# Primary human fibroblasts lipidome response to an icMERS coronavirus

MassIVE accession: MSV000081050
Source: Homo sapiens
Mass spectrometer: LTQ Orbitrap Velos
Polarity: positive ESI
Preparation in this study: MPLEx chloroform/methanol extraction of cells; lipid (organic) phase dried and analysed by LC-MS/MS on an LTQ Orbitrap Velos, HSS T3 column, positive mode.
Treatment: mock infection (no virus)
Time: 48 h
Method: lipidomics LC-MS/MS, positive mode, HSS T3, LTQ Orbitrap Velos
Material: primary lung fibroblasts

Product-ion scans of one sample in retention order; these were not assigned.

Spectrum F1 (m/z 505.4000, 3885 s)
ms2 = [(496.184,60),(488.523,124),(487.530,1000),(469.411,106),(445.431,68),(349.386,48),(235.253,56),(193.227,142),(179.205,52),(165.192,45),(151.134,116),(137.141,48),(125.082,49),(123.061,92)]

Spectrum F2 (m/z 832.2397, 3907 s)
ms2 = [(415.037,238),(400.985,111),(359.029,218),(355.070,1000),(344.977,94),(341.018,218),(299.062,373),(285.010,220),(281.051,409),(239.095,175),(225.043,183),(221.085,438),(184.074,118),(149.045,294)]

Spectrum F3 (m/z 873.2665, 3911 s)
ms2 = [(855.682,54),(854.994,106),(815.574,46),(814.635,422),(813.680,1000),(812.690,82),(689.735,69),(688.768,154),(687.776,568),(599.552,61),(506.393,79),(492.485,165),(184.076,201)]

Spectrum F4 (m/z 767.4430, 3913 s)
ms2 = [(750.672,155),(749.905,165),(749.003,63),(723.669,41),(711.805,54),(708.753,86),(707.681,143),(626.695,198),(625.715,100),(393.396,1000),(375.448,407),(340.050,185),(184.063,64)]

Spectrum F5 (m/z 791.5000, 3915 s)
ms2 = [(774.648,72),(773.914,68),(772.866,87),(666.802,42),(606.681,262),(605.630,69),(435.490,750),(417.490,393),(322.018,135),(186.009,73),(185.021,218),(184.031,1000)]

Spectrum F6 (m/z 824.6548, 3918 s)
ms2 = [(781.628,380),(765.638,280),(764.699,101),(683.684,220),(662.743,126),(661.766,278),(646.745,61),(645.763,159),(644.731,466),(643.759,912),(642.774,176),(265.241,336),(264.228,482),(183.987,1000)]

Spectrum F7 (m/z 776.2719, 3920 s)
ms2 = [(759.153,243),(652.726,1000),(373.123,159),(372.127,194),(371.168,428),(370.158,254),(369.124,180),(297.121,259),(296.091,181),(295.081,216),(223.064,316),(222.077,194),(221.050,327),(184.024,780)]

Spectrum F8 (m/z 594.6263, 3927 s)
ms2 = [(576.606,1000),(536.576,664),(323.331,243),(310.309,120),(300.326,65),(295.300,561),(282.316,56),(272.295,125),(267.268,551),(254.284,507),(239.237,368),(109.101,50),(97.101,49)]

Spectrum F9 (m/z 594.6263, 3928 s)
ms2 = [(577.688,547),(576.727,1000),(565.848,44),(559.680,92),(536.676,921),(309.343,51),(272.318,54),(267.240,197),(254.295,99),(239.290,113)]

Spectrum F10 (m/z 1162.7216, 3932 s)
ms2 = [(1146.374,1000),(1131.492,315),(1105.124,298),(1104.307,681),(1063.997,258),(1059.853,328),(1044.256,275),(1034.224,260),(924.067,295),(905.666,257),(879.845,294),(640.686,304),(598.260,277),(555.636,410)]

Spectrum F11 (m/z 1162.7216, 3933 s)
ms2 = [(1145.015,740),(999.963,930),(948.898,384),(890.082,562),(882.731,390),(878.807,1000),(876.843,790),(866.785,678),(837.165,451),(628.658,808),(587.427,664),(579.474,427),(564.483,711),(498.511,574)]

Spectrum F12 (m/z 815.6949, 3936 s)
ms2 = [(797.795,185),(186.013,40),(184.985,132),(183.986,1000)]

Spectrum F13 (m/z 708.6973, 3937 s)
ms2 = [(691.779,74),(690.952,164),(690.204,66),(673.846,52),(663.572,268),(652.758,94),(652.016,48),(650.776,920),(632.752,1000),(603.695,152),(411.452,57),(409.425,216),(407.356,42),(184.054,53)]

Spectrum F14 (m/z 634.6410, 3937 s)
ms2 = [(634.642,63),(616.633,77),(284.286,79),(283.283,262),(282.280,193),(268.300,40),(266.275,325),(265.272,1000),(264.269,748),(253.272,120),(252.269,108)]

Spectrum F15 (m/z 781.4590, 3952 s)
ms2 = [(764.446,163),(407.467,1000),(389.475,450),(340.037,148)]

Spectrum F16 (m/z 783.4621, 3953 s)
ms2 = [(766.529,52),(765.668,75),(724.572,488),(723.537,1000),(600.607,111),(599.581,202),(409.413,157),(408.456,139),(407.430,181),(391.396,75),(390.463,81),(389.456,100),(183.978,107)]

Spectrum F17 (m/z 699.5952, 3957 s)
ms2 = [(681.653,375),(429.385,1000),(375.351,138),(357.328,447),(269.338,50)]

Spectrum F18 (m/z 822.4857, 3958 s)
ms2 = [(763.697,450),(762.714,144),(642.837,47),(639.633,61),(462.522,46),(184.018,1000)]

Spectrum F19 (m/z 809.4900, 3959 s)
ms2 = [(750.579,268),(626.584,807),(625.515,73),(603.534,48),(185.077,44),(184.073,1000),(146.982,236)]

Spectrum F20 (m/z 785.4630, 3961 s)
ms2 = [(768.647,129),(767.895,321),(766.978,153),(726.779,365),(725.681,821),(724.778,89),(644.906,45),(643.716,56),(602.755,113),(601.746,64),(342.109,91),(185.010,61),(184.029,1000)]

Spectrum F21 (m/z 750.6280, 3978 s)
ms2 = [(626.667,214),(390.308,52),(364.350,48),(185.993,83),(185.019,243),(183.995,1000)]

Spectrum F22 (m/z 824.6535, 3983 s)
ms2 = [(781.620,52),(765.691,1000),(764.733,686),(683.709,51),(641.671,57),(183.995,892)]

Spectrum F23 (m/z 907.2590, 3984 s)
ms2 = [(361.026,378),(360.029,337),(359.029,761),(357.068,588),(356.071,473),(355.071,1000),(343.016,341),(341.018,732),(299.062,552),(281.051,515),(239.095,383),(225.043,583),(221.085,968),(149.045,750)]

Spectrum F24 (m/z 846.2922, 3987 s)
ms2 = [(369.122,94),(355.070,118),(299.062,323),(295.103,263),(281.051,365),(239.095,397),(225.043,690),(221.085,1000),(207.033,151),(184.074,123),(167.055,75),(149.045,463),(147.066,76)]

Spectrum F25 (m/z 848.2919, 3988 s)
ms2 = [(299.062,318),(295.103,218),(281.051,299),(239.095,433),(227.039,160),(226.043,176),(225.043,705),(223.081,212),(222.085,255),(221.084,1000),(207.033,152),(184.074,893),(149.045,610),(147.066,114)]

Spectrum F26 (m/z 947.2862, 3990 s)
ms2 = [(929.990,203),(928.982,517),(911.048,121),(888.845,345),(887.698,354),(886.734,224),(884.098,153),(864.776,176),(862.844,443),(861.723,301),(816.766,1000),(815.806,389),(763.722,148),(492.515,150)]

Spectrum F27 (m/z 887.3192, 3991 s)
ms2 = [(870.003,587),(868.985,543),(842.756,109),(828.811,721),(827.738,1000),(826.751,287),(703.936,152),(703.090,129),(605.497,144),(602.625,92),(506.476,108),(505.470,92),(478.497,229),(183.980,161)]

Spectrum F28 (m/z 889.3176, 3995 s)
ms2 = [(733.059,42),(706.582,98),(705.576,263),(684.606,46),(552.842,49),(526.725,43),(272.782,43),(184.073,1000),(146.982,358)]

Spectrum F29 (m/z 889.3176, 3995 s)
ms2 = [(871.961,216),(871.014,173),(831.806,41),(830.738,611),(829.675,1000),(758.839,90),(706.773,88),(705.849,324),(605.742,58)]

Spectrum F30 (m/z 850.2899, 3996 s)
ms2 = [(791.791,484),(790.790,1000),(670.830,59),(667.753,56),(666.779,57),(575.667,56),(371.202,60),(369.115,53),(297.095,56),(223.045,48),(221.128,44),(184.001,519)]

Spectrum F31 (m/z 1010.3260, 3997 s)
ms2 = [(994.030,46),(993.031,79),(608.333,58),(603.622,53),(460.212,46),(429.161,47),(371.156,96),(356.107,70),(355.094,110),(312.075,88),(311.064,157),(281.104,49),(238.115,322),(237.037,1000)]

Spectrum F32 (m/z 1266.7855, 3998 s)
ms2 = [(1249.281,1000),(1248.406,728),(1207.242,884),(1189.445,243),(943.089,241),(753.157,288),(689.450,305),(663.665,788),(639.624,239),(626.679,263),(602.589,242),(586.573,303),(518.786,280),(325.281,490)]

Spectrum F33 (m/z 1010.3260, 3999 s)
ms2 = [(993.036,45),(992.251,59),(681.340,56),(607.379,47),(533.260,51),(459.270,48),(445.197,75),(429.206,83),(385.242,63),(371.143,123),(355.172,125),(311.134,158),(237.055,1000)]

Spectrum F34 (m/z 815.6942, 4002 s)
ms2 = [(797.824,233),(184.998,143),(184.049,1000)]

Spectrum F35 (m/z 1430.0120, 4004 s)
ms2 = [(1412.656,1000),(1385.418,236),(1366.969,284),(1146.081,441),(854.776,429),(853.652,340),(852.510,873),(851.643,644),(850.741,436),(826.313,403),(578.729,348),(578.022,312),(575.775,602),(453.268,192)]

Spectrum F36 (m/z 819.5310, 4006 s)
ms2 = [(322.014,138),(186.078,139),(185.077,232),(184.074,1000),(109.101,48),(95.085,52)]

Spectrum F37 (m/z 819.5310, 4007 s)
ms2 = [(802.736,82),(802.016,99),(800.864,65),(760.615,97),(759.689,95),(634.751,65),(463.477,1000),(445.500,568),(321.948,152),(186.017,43),(184.988,52),(183.958,197)]

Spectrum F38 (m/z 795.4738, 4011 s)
ms2 = [(778.724,59),(777.851,100),(739.787,75),(738.874,62),(736.718,596),(735.632,823),(654.723,217),(653.734,86),(614.810,55),(612.775,123),(421.445,493),(403.493,297),(340.070,95),(184.017,1000)]

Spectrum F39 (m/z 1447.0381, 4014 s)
ms2 = [(1429.502,653),(1387.386,384),(1357.470,290),(1207.340,382),(1163.232,287),(926.703,324),(881.734,462),(873.521,346),(872.673,321),(871.789,1000),(855.628,295),(853.570,836),(850.584,276),(845.622,335)]

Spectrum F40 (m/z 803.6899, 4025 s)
ms2 = [(785.892,185),(784.839,84),(662.809,190),(185.024,176),(184.044,1000)]

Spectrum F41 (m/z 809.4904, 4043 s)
ms2 = [(792.418,117),(750.711,86),(435.528,1000),(340.049,161)]

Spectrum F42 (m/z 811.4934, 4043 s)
ms2 = [(752.612,48),(751.603,96),(628.594,53),(628.535,67),(627.596,69),(627.525,108),(185.077,52),(184.073,1000),(146.982,139)]

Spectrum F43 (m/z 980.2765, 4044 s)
ms2 = [(429.089,211),(415.037,507),(400.985,196),(359.029,924),(355.070,959),(344.977,249),(341.018,861),(299.062,908),(285.010,406),(281.051,1000),(239.095,386),(225.043,690),(221.085,974),(149.045,861)]

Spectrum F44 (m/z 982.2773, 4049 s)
ms2 = [(415.037,265),(361.026,266),(359.028,678),(357.068,359),(355.071,688),(341.017,635),(300.062,275),(299.062,804),(285.010,354),(281.051,702),(239.095,347),(225.043,609),(221.084,839),(149.045,1000)]

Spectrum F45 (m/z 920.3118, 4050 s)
ms2 = [(369.122,66),(355.070,108),(299.062,340),(295.103,218),(281.051,333),(239.095,390),(225.043,712),(221.085,1000),(207.033,146),(185.077,75),(184.074,747),(167.056,87),(149.045,482),(147.066,79)]

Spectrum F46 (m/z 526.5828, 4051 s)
ms2 = [(508.825,54),(507.839,1000)]

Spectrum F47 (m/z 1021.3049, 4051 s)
ms2 = [(820.584,252),(819.578,89),(808.583,84),(525.581,589),(524.577,584),(497.549,574),(496.546,546),(390.035,855),(389.033,417),(388.033,191),(330.961,1000),(329.960,429),(328.959,176),(184.074,399)]

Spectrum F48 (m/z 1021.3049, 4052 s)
ms2 = [(1003.942,89),(962.723,1000),(961.690,535),(838.745,115),(837.794,92),(525.702,641),(524.647,725),(496.673,645),(390.043,271),(389.109,143),(388.128,63),(330.985,121),(330.016,56)]

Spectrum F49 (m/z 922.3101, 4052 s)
ms2 = [(738.531,153),(299.062,370),(282.051,139),(281.051,347),(239.095,380),(227.039,155),(226.043,196),(225.043,951),(223.081,153),(222.085,210),(221.084,1000),(207.033,161),(184.074,398),(149.045,696)]

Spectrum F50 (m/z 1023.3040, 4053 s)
ms2 = [(1006.219,357),(1005.270,416),(966.106,170),(964.864,387),(963.683,1000),(839.651,217),(637.701,79),(527.801,201),(526.776,287),(524.625,89),(499.835,73),(498.750,134),(390.009,399),(331.027,124)]

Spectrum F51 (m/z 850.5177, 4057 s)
ms2 = [(833.011,44),(791.728,681),(790.694,1000),(667.715,49),(666.818,58),(183.971,864)]

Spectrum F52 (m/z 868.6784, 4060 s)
ms2 = [(850.994,100),(849.993,43),(809.777,59),(808.813,46),(727.836,137),(683.775,66),(184.003,1000)]

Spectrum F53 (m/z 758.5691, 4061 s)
ms2 = [(740.948,156),(739.826,62),(617.806,192),(502.666,67),(184.019,1000)]

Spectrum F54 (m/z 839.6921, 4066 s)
ms2 = [(839.695,201),(780.616,1000),(779.612,218),(656.624,866),(655.619,330),(654.615,81),(185.077,46),(184.074,910),(146.982,127)]

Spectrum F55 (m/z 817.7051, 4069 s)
ms2 = [(799.868,263),(186.028,84),(185.031,283),(184.033,1000)]

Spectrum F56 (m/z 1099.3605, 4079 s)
ms2 = [(550.592,221),(491.313,175),(490.306,252),(299.063,170),(281.050,172),(252.096,166),(251.095,813),(226.043,188),(225.043,1000),(224.063,133),(223.064,594),(221.084,256),(207.033,211),(149.045,233)]

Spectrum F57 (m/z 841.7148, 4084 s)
ms2 = [(823.842,259),(782.755,53),(781.789,129),(184.009,1000)]

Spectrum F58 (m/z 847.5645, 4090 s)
ms2 = [(639.383,129),(632.634,149),(615.629,115),(614.623,343),(522.837,271),(522.340,297),(521.838,438),(492.804,161),(492.301,168),(392.388,142),(369.979,125),(264.268,190),(184.073,1000),(104.107,161)]

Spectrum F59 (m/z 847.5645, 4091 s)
ms2 = [(839.077,809),(838.158,1000),(830.221,183),(817.680,334),(788.745,581),(787.728,292),(662.789,347),(633.753,278),(632.794,625),(532.133,330),(531.192,425),(522.181,227),(491.651,292),(473.728,173)]

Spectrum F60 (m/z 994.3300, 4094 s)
ms2 = [(359.030,44),(355.071,98),(299.062,377),(295.103,157),(285.011,56),(281.051,372),(239.095,382),(225.043,738),(221.084,1000),(209.011,60),(207.033,178),(167.055,86),(149.045,474),(147.065,72)]

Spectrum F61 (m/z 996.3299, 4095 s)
ms2 = [(299.062,286),(295.104,177),(282.052,114),(281.052,390),(239.095,465),(227.039,138),(226.044,153),(225.043,780),(223.081,165),(222.085,215),(221.084,1000),(207.033,143),(184.074,210),(149.045,631)]

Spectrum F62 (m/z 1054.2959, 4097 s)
ms2 = [(415.037,333),(400.985,180),(359.029,567),(355.070,1000),(344.977,169),(341.018,556),(299.062,708),(285.010,420),(281.051,758),(266.999,142),(239.095,300),(225.043,545),(221.085,842),(149.045,646)]

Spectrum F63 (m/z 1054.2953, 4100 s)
ms2 = [(359.029,514),(357.068,329),(356.070,381),(355.070,977),(342.018,237),(341.018,507),(299.062,720),(285.009,438),(282.051,256),(281.051,776),(239.095,404),(225.043,697),(221.084,1000),(149.045,918)]

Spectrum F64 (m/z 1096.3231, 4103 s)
ms2 = [(1096.308,511),(1079.304,259),(1078.425,1000),(1054.461,194),(1051.149,140),(1038.321,191),(1036.164,317),(1035.159,124),(1034.307,163),(1008.255,167),(604.934,147),(603.701,214),(492.710,182),(491.510,156)]

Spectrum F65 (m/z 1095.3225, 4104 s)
ms2 = [(1078.088,682),(1077.064,1000),(1051.095,151),(1049.001,158),(1035.693,228),(838.781,181),(837.666,138),(781.807,134),(743.669,133),(603.714,231),(493.447,140),(492.376,395),(491.477,399),(490.540,165)]

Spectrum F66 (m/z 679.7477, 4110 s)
ms2 = [(661.705,408),(660.701,624),(367.376,251),(366.373,1000),(357.393,52),(356.389,157),(353.396,231),(352.393,857),(338.376,47),(184.074,49)]

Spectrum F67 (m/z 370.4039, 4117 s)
ms2 = [(353.406,196),(352.407,1000),(288.316,70),(260.226,49),(258.196,51),(234.245,75),(233.257,40),(220.227,43),(204.223,40),(147.055,44)]

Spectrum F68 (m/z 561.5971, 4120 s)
ms2 = [(544.589,159),(543.645,1000),(534.678,151),(505.659,97),(491.658,84),(477.530,115),(435.524,130),(351.410,118),(337.410,85),(253.298,88),(165.156,137),(151.167,83),(137.096,90),(123.037,104)]

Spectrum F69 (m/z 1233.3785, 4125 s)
ms2 = [(1143.274,52),(574.905,40),(441.055,42),(382.136,46),(311.097,69),(239.077,113),(238.080,168),(237.080,1000),(225.044,54),(223.063,105),(184.075,76)]

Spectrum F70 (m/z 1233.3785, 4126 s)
ms2 = [(1216.228,997),(831.382,561),(609.242,572),(608.287,684),(599.647,558),(459.221,938),(445.109,692),(430.193,578),(429.142,530),(385.123,550),(356.170,756),(354.992,767),(325.090,589),(311.098,1000)]

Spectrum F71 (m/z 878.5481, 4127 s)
ms2 = [(861.896,150),(860.901,526),(859.967,319),(838.853,145),(835.784,410),(819.785,1000),(818.920,516),(737.871,768),(695.761,203),(694.852,130),(640.665,189),(639.559,176),(604.783,136),(184.036,399)]

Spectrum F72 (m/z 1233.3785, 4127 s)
ms2 = [(892.806,49),(790.330,53),(773.785,62),(424.515,51),(380.319,52),(328.716,55),(317.224,53),(258.268,48),(238.080,188),(237.080,1000),(223.064,135),(184.075,50),(176.835,51),(149.045,70)]

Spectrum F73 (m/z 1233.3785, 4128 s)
ms2 = [(1215.475,781),(1201.699,359),(1199.783,400),(1126.463,1000),(904.457,484),(652.842,307),(607.503,496),(429.215,990),(371.292,514),(355.105,583),(341.121,327),(311.167,907),(281.261,324),(267.043,349)]

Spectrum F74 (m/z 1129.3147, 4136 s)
ms2 = [(415.036,233),(359.029,655),(357.067,280),(356.070,319),(355.070,810),(342.019,229),(341.018,659),(299.062,706),(285.010,443),(281.051,650),(239.095,385),(225.043,644),(221.085,1000),(149.045,862)]

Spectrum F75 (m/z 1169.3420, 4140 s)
ms2 = [(1152.257,643),(1134.214,392),(1128.223,409),(1112.183,917),(1110.047,729),(1082.410,551),(1035.975,511),(968.046,467),(675.620,426),(568.493,501),(565.580,457),(547.559,764),(532.357,1000),(518.579,759)]

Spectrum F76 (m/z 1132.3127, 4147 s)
ms2 = [(1115.115,229),(608.723,1000),(580.726,525),(552.761,443),(524.725,206),(505.234,224),(504.280,179),(432.164,219),(431.237,467),(430.186,336),(357.150,408),(356.106,181),(355.014,346),(283.048,154)]

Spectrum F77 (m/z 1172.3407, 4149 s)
ms2 = [(1155.448,302),(1154.413,361),(1112.122,299),(1039.139,131),(984.464,160),(920.802,232),(919.821,409),(844.806,169),(838.095,428),(622.827,1000),(608.890,159),(547.477,373),(546.504,250),(325.090,125)]

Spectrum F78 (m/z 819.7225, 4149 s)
ms2 = [(548.475,162),(547.473,75),(522.460,51),(186.078,199),(185.077,314),(184.073,1000),(121.101,43)]

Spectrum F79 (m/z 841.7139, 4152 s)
ms2 = [(823.798,320),(782.814,107),(781.784,136),(183.991,1000)]

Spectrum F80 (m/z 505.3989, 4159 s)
ms2 = [(486.807,1000),(469.468,961),(463.294,314),(462.315,368),(449.479,308),(447.380,506),(446.536,360),(445.379,500),(435.872,341),(421.418,408),(418.440,323),(279.279,352),(137.056,417),(125.095,456)]

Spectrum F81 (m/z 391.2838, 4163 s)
ms2 = [(279.116,870),(261.008,127),(166.969,221),(148.957,1000),(113.045,267),(71.035,123)]

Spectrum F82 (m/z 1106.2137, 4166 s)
ms2 = [(555.616,48),(554.615,437),(553.612,1000),(552.609,600),(296.332,57)]

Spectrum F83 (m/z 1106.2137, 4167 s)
ms2 = [(554.416,323),(553.696,990),(553.051,1000)]

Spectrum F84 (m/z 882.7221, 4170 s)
ms2 = [(865.819,1000),(864.950,305),(847.892,123),(839.726,206),(823.760,109),(822.528,224),(741.699,566),(613.635,132),(611.667,176),(597.571,186),(563.583,464),(561.559,623),(547.550,122),(535.615,144)]

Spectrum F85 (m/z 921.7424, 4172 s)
ms2 = [(904.887,458),(903.814,108),(650.662,160),(649.656,112),(648.606,55),(622.631,123),(621.616,88),(600.626,51),(576.618,964),(575.621,817),(574.696,53),(552.729,1000),(339.350,53),(311.273,88)]

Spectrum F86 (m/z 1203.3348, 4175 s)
ms2 = [(651.767,328),(650.742,192),(504.231,268),(503.113,500),(430.207,650),(429.110,1000),(359.018,173),(356.158,354),(355.065,674),(341.971,197),(341.014,407),(325.056,184),(282.063,219),(281.050,574)]

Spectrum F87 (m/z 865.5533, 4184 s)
ms2 = [(848.661,67),(848.029,50),(807.648,67),(806.791,294),(805.785,592),(804.860,51),(681.827,66),(552.821,49),(491.582,1000),(340.060,150)]

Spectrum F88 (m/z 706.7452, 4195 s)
ms2 = [(689.825,362),(688.888,134),(671.823,1000),(670.795,41),(653.784,118),(648.786,58),(183.999,148)]

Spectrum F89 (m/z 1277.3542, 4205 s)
ms2 = [(505.250,304),(504.218,195),(503.211,219),(431.110,186),(430.081,276),(429.065,926),(415.134,128),(357.108,221),(356.076,372),(355.041,1000),(342.992,175),(341.068,256),(283.119,164),(280.994,439)]

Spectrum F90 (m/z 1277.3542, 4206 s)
ms2 = [(1260.183,105),(504.172,252),(503.214,426),(430.179,411),(429.159,762),(415.237,110),(359.101,103),(356.104,464),(355.143,1000),(342.011,178),(341.137,337),(325.083,234),(282.070,157),(281.011,427)]

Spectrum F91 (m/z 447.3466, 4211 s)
ms2 = [(307.204,402),(289.119,1000),(148.982,73),(141.069,809),(85.064,234)]
